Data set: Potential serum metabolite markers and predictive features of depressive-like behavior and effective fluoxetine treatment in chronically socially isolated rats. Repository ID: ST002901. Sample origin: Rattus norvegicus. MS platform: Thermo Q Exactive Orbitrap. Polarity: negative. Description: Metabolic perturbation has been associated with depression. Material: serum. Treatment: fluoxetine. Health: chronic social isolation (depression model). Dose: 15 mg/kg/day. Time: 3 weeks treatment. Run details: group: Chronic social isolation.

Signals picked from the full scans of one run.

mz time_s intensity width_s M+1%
124.926 466 3.6e5 16 -
126.924 466 3.5e5 16 -
184.824 466 2.3e5 13 -
226.761 466 1.7e5 23 -
290.695 466 1.6e5 13 -
302.682 466 1.6e5 20 -
180.843 466 1.0e5 20 -
215.003 466 6.6e4 16 -
236.057 466 5.5e4 29 -
118.006 466 1.8e4 60 -
449.009 469 5.0e5 10 -
451.007 469 4.2e5 10 -
369.083 469 2.2e5 13 -
231.062 469 1.1e5 16 -
257.078 469 9.5e4 10 -
173.010 469 5.5e4 23 -
204.052 469 5.2e4 16 -
416.995 469 4.9e4 16 -
301.771 469 4.5e4 16 -
337.039 469 3.4e4 10 -
362.103 469 2.5e4 23 -
78.957 469 1.5e4 29 -
287.008 472 3.0e5 16 -
365.135 472 2.9e5 13 21
170.998 472 2.7e5 10 -
308.078 472 1.5e5 16 -
207.995 472 1.2e5 20 -
89.016 472 6.3e4 39 -
223.000 472 5.0e4 13 -
122.001 472 2.9e4 46 -
262.130 475 5.5e5 10 -
92.035 475 4.9e5 126 -
144.104 475 4.4e5 10 -
188.094 475 3.6e5 13 -
73.030 475 2.6e5 16 -
75.009 475 2.5e5 63 -
176.818 475 1.4e5 16 -
89.047 475 9.1e4 16 -
115.005 475 6.8e4 23 -
366.123 475 4.1e4 26 -
194.998 475 3.6e4 20 -
193.036 475 3.3e4 29 -
89.042 475 2.5e4 27 -
103.041 479 6.0e5 36 -
112.987 479 5.3e5 62 -
152.003 479 4.6e5 16 -
101.025 479 3.2e5 16 -
526.294 479 2.9e5 16 -
506.325 479 2.6e5 20 -
178.816 479 2.3e5 16 -
155.875 479 1.7e5 20 -
255.080 479 1.5e5 13 -
106.982 479 1.5e5 16 -
494.325 479 1.4e5 10 -
305.055 479 9.7e4 13 -
204.125 479 9.7e4 13 -
180.814 479 9.6e4 16 -
125.992 479 9.4e4 16 -
508.340 479 8.9e4 16 -
121.031 479 7.2e4 26 -
333.050 479 6.0e4 13 -
157.873 479 6.0e4 20 -
94.982 479 5.9e4 13 -
89.033 479 4.8e4 66 -
162.895 479 4.4e4 23 -
313.093 479 4.1e4 20 -
127.041 479 2.8e4 53 -
182.811 479 2.5e4 16 -
94.005 479 2.1e4 16 -
303.233 479 2.0e4 23 -
159.870 479 1.6e4 23 -
256.059 482 5.7e5 10 -
266.088 482 5.6e5 10 10
129.057 482 4.7e5 30 -
119.036 482 4.5e5 26 -
231.932 482 2.8e5 23 -
230.997 482 2.4e5 13 -
239.077 482 2.1e5 13 -
220.083 482 1.9e5 13 -
504.310 482 1.8e5 13 -
310.114 482 1.8e5 10 -
258.057 482 1.7e5 10 -
178.881 482 1.3e5 20 -
176.029 482 9.8e4 23 -
250.039 482 9.6e4 10 -
89.002 482 9.1e4 36 -
124.996 482 7.8e4 16 -
474.262 482 5.5e4 13 -
160.898 482 5.4e4 20 -
122.977 482 5.3e4 16 -
138.032 482 5.3e4 13 -
187.943 482 5.2e4 23 -
151.041 482 5.2e4 23 -
221.013 482 4.6e4 29 -
157.015 482 4.2e4 27 -
240.979 482 4.0e4 20 -
142.052 482 3.7e4 16 -
238.039 482 3.6e4 10 -
265.148 482 3.3e4 20 -
232.932 482 2.7e4 20 -
